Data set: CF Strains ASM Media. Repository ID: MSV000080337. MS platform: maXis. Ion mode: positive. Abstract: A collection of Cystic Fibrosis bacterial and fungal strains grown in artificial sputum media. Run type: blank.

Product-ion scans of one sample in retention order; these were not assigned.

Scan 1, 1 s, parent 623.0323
167.0208 9
289.9466 9
329.9589 8
331.9494 8
333.9477 10
336.9443 18
353.9552 11
393.9721 8
395.9727 10
411.9857 13
413.9796 12
415.9740 32
455.9271 8
455.9861 22
475.9955 42
477.9890 40
501.7081 8
540.0045 90
541.0080 17
558.0208 42
559.0177 9
623.0319 100

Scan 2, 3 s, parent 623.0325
250.9183 8
289.9421 13
291.9481 9
318.9312 8
329.9552 14
331.9540 19
333.9498 9
334.9388 12
336.9511 13
351.9573 12
353.9596 14
393.9689 23
413.9661 13
414.9619 8
455.9890 20
475.9948 16
477.9913 46
540.0055 92
541.0105 24
558.0176 30
559.0190 11
623.0344 100

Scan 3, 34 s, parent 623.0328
133.0367 12
206.9715 11
245.9431 10
288.9833 9
289.9428 13
331.9578 14
332.9471 13
333.9526 17
336.9575 12
393.9725 20
411.9754 9
413.9745 22
415.9750 14
455.9865 26
475.9958 25
477.9892 51
496.0121 10
540.0090 90
541.0075 12
558.0149 35
602.0232 14
623.0305 100

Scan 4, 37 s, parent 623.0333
125.9939 8
204.9736 8
287.9483 8
289.9457 7
311.9603 7
351.9599 10
371.9635 8
373.9627 10
375.9638 9
393.9709 10
395.9600 10
413.9787 13
415.9810 10
432.5305 7
455.9897 9
457.9753 7
475.9970 12
477.9917 52
540.0088 66
541.0103 12
558.0129 20
623.0299 100

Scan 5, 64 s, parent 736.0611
115.0383 14
252.9093 9
331.0107 5
387.9207 7
433.0966 12
452.7708 9
490.8459 6
497.2038 8
508.8219 12
538.8602 13
551.6805 12
567.0206 11
571.6547 14
620.7742 9
623.8561 7
629.8358 8
633.0027 6
644.0106 100
644.1592 11
645.0285 19
660.7932 9
729.6750 11

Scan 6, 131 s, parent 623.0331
125.9927 20
245.9430 10
290.9303 9
312.1798 12
316.9430 10
329.9534 9
353.9747 16
393.9758 26
413.9909 11
414.0494 10
415.9731 11
455.6854 11
455.9854 26
475.9952 23
477.0045 13
477.9911 30
497.9708 10
540.0103 100
540.9979 13
558.0142 41
617.2181 10
623.0310 95

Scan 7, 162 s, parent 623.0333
152.9860 9
164.9618 9
173.8248 10
246.9220 14
264.9386 9
331.9579 17
349.9636 18
351.9587 11
393.9693 19
395.9667 16
413.9794 17
415.9712 23
433.9907 11
455.9914 23
457.9852 20
476.0003 26
477.9897 59
540.0074 100
541.0115 14
558.0193 43
559.0184 12
623.0344 77

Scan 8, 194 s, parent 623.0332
125.9914 21
267.9499 16
269.9401 14
309.9563 15
311.9535 16
329.9651 14
331.9575 17
351.9634 14
373.9612 15
393.9719 26
413.9806 14
415.9725 28
455.9930 34
457.9782 17
475.9891 19
477.9878 57
478.9870 16
540.0075 73
541.0085 16
558.0230 28
559.0246 14
623.0338 100

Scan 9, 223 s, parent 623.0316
185.9485 9
186.9658 10
287.9525 14
331.9550 26
333.9528 11
351.9597 11
393.9652 27
413.9800 14
415.9717 18
416.9669 12
455.9863 17
456.9848 9
462.9619 9
475.9935 16
477.9881 33
479.0056 10
540.0068 100
558.0161 45
583.3580 9
621.0563 14
621.1563 9
623.0327 93

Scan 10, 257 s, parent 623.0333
87.9940 12
177.9346 12
243.9395 13
244.9287 13
274.9383 16
289.9439 28
311.9517 14
331.9498 30
333.9501 41
351.9594 19
393.9695 24
397.3105 13
413.9734 32
415.9767 24
455.9889 29
457.9841 20
475.9973 35
477.9886 47
540.0065 100
542.0197 21
558.0172 51
623.0315 91

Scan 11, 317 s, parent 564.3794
153.0326 42
153.1384 41
188.0634 31
206.8999 43
210.0485 40
216.0983 36
233.0513 35
239.0986 31
276.9329 36
298.9657 44
320.0789 32
324.8515 39
340.8767 33
342.9535 40
348.8242 23
367.0172 27
370.1734 34
400.8447 33
454.1040 31
533.5619 36
562.6457 31
564.3815 100

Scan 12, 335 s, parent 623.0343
125.9938 9
242.1449 9
290.9327 13
336.9510 11
351.9636 17
373.9628 12
393.9725 27
411.9887 9
413.9727 11
415.9682 19
415.9833 10
455.9944 16
457.9771 14
475.9968 19
477.9929 31
478.9889 12
540.0079 100
540.0751 11
558.0143 22
602.0140 12
621.4150 48
623.0356 63

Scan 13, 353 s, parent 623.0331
125.9900 12
207.9592 11
270.9156 10
289.9362 18
324.0280 10
329.9537 10
332.9555 10
351.8081 10
351.9623 20
393.9716 24
413.9793 16
415.9783 13
433.9886 10
455.9901 26
475.9979 36
477.9936 28
540.0076 90
540.0587 12
541.0127 14
558.0132 24
621.3959 10
623.0319 100

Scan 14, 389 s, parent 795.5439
113.0958 11
116.0812 10
117.0943 9
118.0988 9
125.1328 12
133.0962 8
157.1194 13
164.9285 8
175.1296 9
197.0384 12
234.1754 8
345.4095 9
436.9521 10
456.2455 8
514.9830 10
523.3941 10
628.1552 9
698.9418 8
714.0422 8
735.3234 10
751.0059 10
795.5401 100

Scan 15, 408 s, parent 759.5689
87.0993 13
104.1070 10
144.0882 11
149.0140 13
151.0129 13
165.0356 10
176.0409 10
184.0766 100
187.1483 10
202.1240 9
312.1338 11
329.1936 12
339.1683 10
339.2305 10
408.1484 9
409.1048 10
411.0732 10
430.7041 11
513.3105 10
662.9965 10
686.3699 10
738.9876 12

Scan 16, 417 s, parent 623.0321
246.9148 11
288.9864 9
289.9457 19
311.9467 12
331.9539 19
351.9639 9
353.9505 9
365.1153 9
391.9886 9
393.9681 20
413.9782 11
415.9732 13
416.9724 9
450.0378 13
455.9863 17
475.9958 26
477.9950 48
540.0057 100
541.0132 13
558.0161 25
602.0275 9
623.0317 88

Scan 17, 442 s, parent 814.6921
71.9847 12
73.9801 11
104.1091 12
125.0052 10
135.1174 12
161.8717 9
184.0758 100
185.0820 11
192.9691 9
244.1319 12
265.2556 13
320.3350 9
372.7133 9
381.6931 11
551.4981 10
555.6653 10
573.4951 9
604.2343 11
633.5775 12
644.0024 10
703.1630 9
723.3094 8

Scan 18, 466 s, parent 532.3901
125.0594 36
134.0634 35
142.9523 28
186.9146 32
228.1190 34
237.0129 45
238.8680 24
251.0158 23
260.1104 34
263.1714 37
265.1422 22
281.1431 34
300.9830 21
331.1948 40
332.2230 30
395.0944 42
421.2435 23
437.0101 27
457.2777 24
473.0630 38
524.6180 22
532.3870 100

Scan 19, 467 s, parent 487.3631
175.1244 4
184.0855 6
190.9668 6
244.8686 6
264.3015 6
300.2181 7
311.1831 7
315.1970 5
344.2800 6
352.0132 6
355.9852 11
356.8633 6
386.8837 9
430.1890 7
485.2904 5
487.3614 100

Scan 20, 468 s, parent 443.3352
161.1366 13
181.1146 8
184.0705 11
217.1955 9
231.1011 9
241.1254 12
251.1231 11
266.9288 12
275.1956 11
310.2020 5
311.3094 7
323.1876 13
331.1443 9
399.2225 6
438.8241 7
439.6948 10
440.2368 8
443.3353 100

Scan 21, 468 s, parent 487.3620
95.0888 11
118.9818 11
128.0718 11
129.0680 10
172.1175 11
184.0774 9
208.8948 9
225.0044 13
226.9407 9
289.0339 11
317.1764 9
337.2128 14
338.8502 11
373.3084 10
377.1397 11
446.2927 9
447.0658 10
471.1456 11
471.3527 12
475.2232 10
485.3736 9
487.3614 100

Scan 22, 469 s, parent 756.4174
155.0112 6
184.0739 100
184.1179 8
185.0717 6
229.0658 6
247.0790 7
342.1956 6
455.0109 8
474.1664 9
483.3087 8
490.6617 7
492.7810 6
496.0075 7
524.4590 6
551.9418 10
604.1611 8
632.5773 6
643.1100 7
660.9411 6
662.5965 6
697.4841 7
736.9956 7

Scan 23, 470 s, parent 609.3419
80.9487 8
90.9763 6
101.0589 7
164.9284 6
195.0845 7
239.2430 6
279.1602 5
279.2299 5
282.2809 5
293.2464 8
293.9378 6
318.8104 4
364.1968 5
369.3399 8
371.1567 5
372.1723 5
423.1960 4
428.0187 5
510.2618 5
571.9108 5
575.4293 6
609.3400 100

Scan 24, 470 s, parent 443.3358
87.0474 14
119.0794 18
125.0683 12
188.9557 13
210.0397 14
216.1128 16
225.1087 16
246.1268 17
255.1363 17
257.8583 7
370.3491 9
399.2224 10
400.1642 9
412.8689 10
443.3344 100

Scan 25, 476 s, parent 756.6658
176.0373 8
182.0898 8
184.0752 100
185.0875 9
200.8601 6
284.1545 9
329.1832 6
339.1614 8
375.1390 8
376.1407 6
402.7015 9
447.3391 8
477.3274 7
483.3045 9
490.1660 6
513.9960 6
573.5192 8
574.8195 7
618.6116 6
717.4143 8
741.5251 6
754.5787 9

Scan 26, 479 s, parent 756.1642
86.0986 16
111.0733 14
184.0743 100
184.1120 17
185.0781 13
186.0732 13
200.1029 11
204.0902 17
233.1818 13
249.1581 12
264.1043 12
354.2619 15
420.9582 12
424.4361 11
478.3526 12
502.5278 11
550.1965 11
635.4954 13
659.5991 11
661.5989 18
720.7349 12
753.5427 11

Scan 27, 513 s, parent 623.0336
84.0834 12
123.9947 11
181.1013 11
204.9772 16
264.2689 11
265.2848 11
289.9459 17
290.9365 13
329.9619 11
393.9685 12
394.9774 11
414.9842 12
415.9732 17
455.9959 22
475.9974 13
477.9911 32
478.9818 12
540.0027 100
541.0138 26
548.0399 11
558.0149 36
623.0332 52

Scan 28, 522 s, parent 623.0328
81.0757 17
99.9965 17
115.0882 18
227.9958 21
252.2711 27
264.2719 31
282.2783 28
289.9446 25
351.9631 26
393.9680 28
395.9608 26
413.9784 18
415.9729 27
434.9678 20
455.9872 23
457.9961 23
475.9928 20
477.9918 23
540.0113 81
558.0178 41
559.0089 27
623.0338 100

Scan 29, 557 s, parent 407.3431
79.0571 12
86.1005 12
93.0682 13
104.1112 8
125.0018 9
184.0236 11
184.0736 69
184.1099 11
185.0802 14
205.1254 14
209.9882 9
210.9369 11
221.1597 12
240.8541 10
264.2692 100
293.3080 13
306.6972 11
360.3343 13
361.3009 11
361.3292 11
369.4015 9
387.0600 12

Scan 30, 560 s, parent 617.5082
101.0608 100
109.1043 94
117.0920 87
122.0279 71
124.9082 80
144.1407 97
197.0494 70
229.1408 83
252.2707 96
289.9400 77
338.3414 74
353.9474 73
371.1794 63
416.9622 79
455.9961 64
475.9962 80
490.2992 71
540.0078 96
568.8957 66
571.3638 73
613.7109 74
615.4357 99

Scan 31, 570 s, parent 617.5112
109.1064 49
117.0920 49
175.0978 41
204.9769 50
252.2738 63
264.2778 44
281.2462 38
282.2873 37
283.1262 44
291.9336 36
301.1448 36
309.3269 52
336.1145 37
393.9806 43
478.3302 39
489.3047 45
530.5485 41
540.0023 80
558.0362 41
574.3705 37
615.5755 100
617.5121 75

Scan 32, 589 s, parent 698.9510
87.0450 60
111.1214 25
120.0945 23
175.1373 29
184.0708 32
200.1232 60
203.0491 20
203.1293 36
203.1577 28
204.1355 41
229.1432 51
255.1584 34
261.1717 29
271.1083 22
345.7233 21
369.2212 22
413.2742 25
475.2889 35
525.3510 20
605.5482 25
696.4883 31
698.9451 100

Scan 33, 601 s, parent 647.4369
98.9853 17
117.0963 12
166.1047 13
181.0716 19
193.0849 13
252.2778 12
263.2874 17
264.2695 100
265.2707 23
279.2530 15
282.2881 41
284.1574 13
296.3383 14
347.3255 13
528.9794 18
557.5360 17
632.6323 15
644.3752 17
644.5147 22
645.4916 40
645.5340 19
645.6089 20

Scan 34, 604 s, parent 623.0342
208.9711 10
252.2686 19
264.2694 41
265.2739 14
282.2744 11
311.9516 9
331.9503 14
333.9476 9
353.9705 14
354.9433 12
393.9757 10
414.0616 9
415.9754 9
416.9724 15
449.7135 9
475.9919 11
477.9881 17
540.0109 63
560.0131 9
620.3718 16
621.4168 10
623.0322 100

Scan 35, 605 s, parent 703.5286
89.0564 13
175.1349 18
184.0733 100
223.0629 25
224.0632 13
285.0112 16
286.0148 13
297.1948 13
299.0670 18
300.0616 17
301.0644 19
330.2118 12
341.0231 18
355.0721 26
356.0742 14
359.0313 25
371.0951 19
563.5234 18
604.5473 12
605.5490 30
606.5562 28
643.5345 16

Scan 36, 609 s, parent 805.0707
97.0685 33
115.0789 14
117.0942 46
118.0989 27
157.1046 14
175.1342 53
184.0752 100
185.0831 16
186.1254 49
191.1345 16
215.1437 29
233.1721 32
244.1660 31
291.2145 16
302.2123 14
357.7841 19
643.5126 14
661.6220 17
662.6206 23
802.6244 14
802.6736 17
803.4975 14

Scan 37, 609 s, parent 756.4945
87.0463 20
117.0922 20
123.1153 12
157.1258 11
184.0753 100
200.1245 17
201.1223 12
203.1274 27
215.1474 14
217.1516 13
229.1430 10
258.1651 13
273.1804 12
277.1050 12
287.0133 10
399.2307 13
539.4491 11
575.5538 12
661.6113 26
662.6290 13
754.5441 15
756.5054 12

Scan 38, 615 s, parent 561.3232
213.1509 20
254.1274 16
264.2623 15
279.0072 14
281.2938 15
282.2810 40
291.2242 23
299.3031 14
309.3247 21
310.3120 100
319.3179 15
327.3410 13
361.2170 14
457.2689 15
497.4202 14
515.3184 18
516.4091 16
558.3530 14
559.3398 25
559.3837 48
559.5160 38
561.3270 62

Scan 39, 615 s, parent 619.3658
61.0394 16
127.0411 17
167.9390 20
228.9783 16
247.9325 19
258.9317 15
264.2729 50
270.9218 16
282.2800 21
290.9258 16
386.9067 20
415.9698 52
455.9920 26
457.8600 15
475.9978 40
477.9846 21
540.0037 100
555.5008 16
558.0190 26
597.7038 17
617.5245 34
619.3665 68

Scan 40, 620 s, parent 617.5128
101.9963 37
106.0714 43
167.0670 38
192.9966 45
198.8619 44
245.9335 42
274.9350 44
309.1769 45
355.3664 43
359.3383 38
393.9713 38
416.9544 53
457.9879 52
478.9744 39
489.3009 56
540.0073 100
554.4288 40
558.0717 49
573.3505 40
573.3950 48
615.5977 94
617.5176 49

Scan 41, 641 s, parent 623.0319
139.1562 28
236.2415 22
250.2546 29
254.2484 23
264.2713 100
277.2343 32
283.2741 22
290.9400 33
312.3733 32
338.3384 32
351.9651 25
353.9668 21
413.9689 35
457.9793 24
477.9864 82
493.9990 26
540.0074 88
558.0446 24
619.4398 25
620.3628 24
620.4048 32
623.0381 65

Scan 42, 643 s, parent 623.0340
174.8748 29
233.1791 27
252.2632 27
264.2687 100
269.2238 26
278.2448 28
283.2794 28
331.9557 28
363.3179 27
411.9816 28
455.9862 25
475.9963 25
477.9932 31
540.0112 75
541.6653 27
558.0251 30
574.3757 29
619.5962 33
620.3703 54
620.4232 27
621.4188 49
623.0367 63

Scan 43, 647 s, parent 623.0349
125.9940 26
252.2664 62
264.2722 91
268.3044 25
274.9319 25
283.2973 24
298.1311 25
332.9955 26
353.2451 25
413.9792 25
466.3041 27
476.0061 39
477.9942 68
508.5662 28
535.5336 25
540.0052 100
541.0134 28
558.0233 60
619.3704 28
619.6071 35
620.3721 59
623.0287 85

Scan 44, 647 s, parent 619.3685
123.1153 33
199.1340 28
213.2441 30
250.2505 31
252.2706 25
264.2753 38
265.2686 50
282.2829 39
289.9404 27
331.9588 26
413.9726 24
415.9725 29
477.9949 45
530.3343 29
537.3153 24
540.0057 100
562.3252 34
574.3605 28
617.3875 27
617.5234 43
617.6209 26
619.3676 99

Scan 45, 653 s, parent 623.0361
135.1152 24
207.9479 25
251.9902 24
264.2677 56
266.9323 27
268.3046 27
272.9317 32
282.2780 24
285.9636 27
331.9556 24
355.0559 26
383.9727 28
394.9758 24
458.9972 29
477.9922 29
481.0916 27
540.0107 100
541.0052 25
574.3623 24
620.3721 48
621.3810 30
623.0326 79

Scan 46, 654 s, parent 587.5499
85.1055 10
108.0874 14
197.1251 9
209.0817 12
222.1599 14
283.2815 15
284.2819 9
308.0876 8
322.2022 10
336.1880 17
377.7694 12
390.9884 11
445.0801 10
445.2814 11
459.2825 11
485.1680 12
499.4758 9
503.2948 8
530.5358 8
567.5887 8
585.6201 9
587.5504 100

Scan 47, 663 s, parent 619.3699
211.2023 23
244.9244 23
250.2542 26
253.2537 23
264.2724 41
265.2748 25
281.1731 23
282.2816 33
310.3068 23
390.9171 24
415.9718 26
455.9906 31
477.9915 28
540.0112 41
558.0219 39
573.3549 23
615.5790 26
616.5643 26
617.3953 36
617.5123 26
617.5615 51
619.3707 100

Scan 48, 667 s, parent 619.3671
127.1128 33
133.1042 52
174.1154 37
240.1291 53
247.2443 43
264.2711 63
289.9484 53
299.3159 41
333.0131 47
333.9532 42
397.3732 35
413.9892 46
490.2915 70
530.5028 40
540.0104 100
558.0219 40
573.3665 61
594.9998 36
616.5648 83
617.3801 58
617.5774 62
619.3692 80

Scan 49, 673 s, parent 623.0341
135.1220 25
191.9597 23
204.9743 22
250.2512 33
264.2740 34
268.9200 21
280.2598 20
282.2881 32
331.9550 21
341.1005 25
413.9679 20
450.1518 21
475.9965 33
479.0080 20
540.0074 100
541.0040 53
558.1140 20
619.3677 32
620.3831 42
620.4221 28
621.3963 23
623.0320 61

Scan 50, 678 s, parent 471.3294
169.0795 16
201.1219 19
219.1330 12
222.9098 13
294.7902 11
296.2904 18
297.2493 10
302.9656 14
325.1306 20
341.2287 9
358.1596 17
369.2365 14
427.2620 12
469.3260 15
469.3890 5
471.3292 100

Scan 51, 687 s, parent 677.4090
99.0803 15
117.0921 11
207.1716 16
264.1624 14
266.8508 13
289.1318 12
317.1692 15
321.1822 14
490.9953 13
498.9113 16
552.3433 14
563.4284 12
564.4387 14
575.3673 11
617.5198 13
618.5073 12
619.3530 17
631.4062 17
662.4442 14
663.4883 18
673.5363 13
677.4122 100

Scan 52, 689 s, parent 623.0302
206.9660 35
262.2596 100
265.2790 50
281.2671 37
294.9310 32
331.0038 34
332.9342 33
338.3276 33
356.3683 37
371.0464 47
456.0048 61
475.9869 61
477.9807 57
505.3354 32
506.3682 42
515.3991 34
540.0079 43
558.0358 37
565.2618 44
619.3565 34
620.3788 35
623.0383 86

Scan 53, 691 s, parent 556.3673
89.0599 81
145.0847 77
151.0371 57
167.0692 57
203.1311 100
264.2911 67
269.1575 65
273.1805 57
279.2859 56
283.3267 70
327.2197 66
343.0153 57
387.0432 82
432.4173 62
514.9956 58
515.3160 66
541.5385 61
553.5202 76
553.5576 73
553.8336 70
554.5841 76
554.6385 63

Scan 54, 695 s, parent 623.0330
170.9117 40
226.0218 41
264.2705 67
270.0028 39
282.2770 37
292.0081 50
352.0124 38
355.3733 46
357.9711 41
415.9704 38
439.2146 40
476.0024 71
477.9885 100
540.0024 55
558.0204 53
619.3731 63
619.6058 47
619.6734 60
620.3690 99
620.6744 46
621.3735 45
623.0375 77

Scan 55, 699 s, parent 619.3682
117.0922 20
122.9874 24
183.0648 18
186.1248 31
190.9751 21
264.2725 20
265.2752 25
268.9822 21
270.9844 31
391.9874 20
455.3250 22
457.9841 19
477.9878 20
540.0026 42
541.0046 21
558.0272 29
585.2899 19
588.8782 24
617.2924 22
617.3850 22
617.5242 21
619.3658 100

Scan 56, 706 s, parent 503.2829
126.0818 11
148.0813 7
173.0444 11
175.0480 9
197.0802 11
218.0956 11
227.0304 9
227.1262 9
309.2048 9
313.1989 9
349.1842 9
372.2527 9
412.2671 7
435.2167 12
449.2115 9
455.3031 7
457.2740 17
458.2815 12
459.2755 8
501.2493 9
501.3391 15
503.2816 100

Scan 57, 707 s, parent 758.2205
147.0677 24
149.0450 19
184.0753 81
225.0471 18
241.0958 19
261.1729 22
281.0528 39
285.0096 27
295.0999 27
299.0640 100
299.1067 19
300.0664 49
301.0628 17
302.0775 21
341.0180 24
355.0729 36
356.0760 24
359.0363 38
415.0388 34
429.0901 38
503.1084 35
505.0983 28

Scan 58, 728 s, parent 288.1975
128.0514 9
131.0743 9
134.0611 11
142.0719 11
143.0830 10
146.0619 29
147.0673 29
148.0741 10
161.0481 8
175.0663 82
175.1005 9
176.0733 27
186.0572 32
187.0584 14
188.0743 39
189.0759 9
200.0802 9
202.0940 9
207.0599 8
213.7754 9
286.1850 17
288.1988 100

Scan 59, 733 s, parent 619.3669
77.9912 20
107.9675 21
139.1444 26
212.2350 25
216.9201 21
227.9599 20
242.8570 21
269.9413 21
332.9445 24
340.1173 26
341.3098 26
372.2451 21
393.9889 28
448.0370 20
469.4340 20
475.9886 21
560.5209 25
563.1857 20
602.0032 22
616.5845 36
617.3389 21
619.3652 100

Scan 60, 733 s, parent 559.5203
135.1197 19
158.9662 23
226.9526 26
258.1744 28
289.0507 25
304.2647 21
371.1721 19
417.2467 24
457.2693 24
487.7499 21
492.0397 27
509.5571 21
515.3226 28
516.3301 20
516.4158 19
517.2952 28
523.9126 26
551.6941 22
557.3112 21
557.4312 22
557.5762 22
559.5221 100

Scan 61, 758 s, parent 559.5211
80.9452 14
87.0475 29
90.9839 18
100.0742 13
135.0851 12
199.0022 16
258.1011 13
263.1620 17
263.9461 16
276.9362 12
301.2868 21
303.9703 16
383.2639 17
394.0168 12
407.0012 13
409.4189 13
420.3061 15
490.9912 12
501.0452 16
521.0822 12
557.3866 12
559.5172 100

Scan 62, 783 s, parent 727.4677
87.0433 11
132.1073 11
148.9534 11
203.1431 12
229.1439 21
248.1424 10
249.1703 11
287.1814 10
291.2210 10
314.2799 10
320.2459 11
525.9848 10
534.0483 10
581.0026 12
641.6234 13
661.5934 14
670.6177 10
675.5703 12
685.4362 100
686.4405 67
687.4389 23
725.5115 27

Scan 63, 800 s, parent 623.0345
99.9966 24
121.9973 20
157.1394 20
190.1655 20
247.2383 21
285.3148 19
287.9399 19
303.8384 21
331.9578 24
361.4025 18
363.0406 19
371.9614 27
377.0701 20
413.9748 33
415.0003 24
416.9731 26
445.4866 20
475.9897 25
540.0107 67
541.0145 20
583.8091 22
623.0341 100

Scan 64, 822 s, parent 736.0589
109.1085 14
115.0341 21
120.9872 13
259.0215 12
452.0219 17
455.9014 15
474.8156 11
481.8473 15
488.5052 14
537.3333 11
540.8618 14
550.2521 13
556.9356 12
571.6873 12
577.3476 17
602.9203 11
622.0383 12
623.0318 14
630.3240 16
644.0096 100
644.0778 11
646.0375 11

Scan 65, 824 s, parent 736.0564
115.0339 12
184.0744 12
207.0454 11
220.9434 13
259.0404 12
347.1587 10
365.2289 14
377.0233 14
427.9236 12
437.8578 15
474.2955 16
478.2476 15
478.8738 13
508.7312 10
539.7084 12
554.0117 11
622.0324 11
623.0582 12
643.8452 13
644.0092 100
645.0238 13
654.2013 10
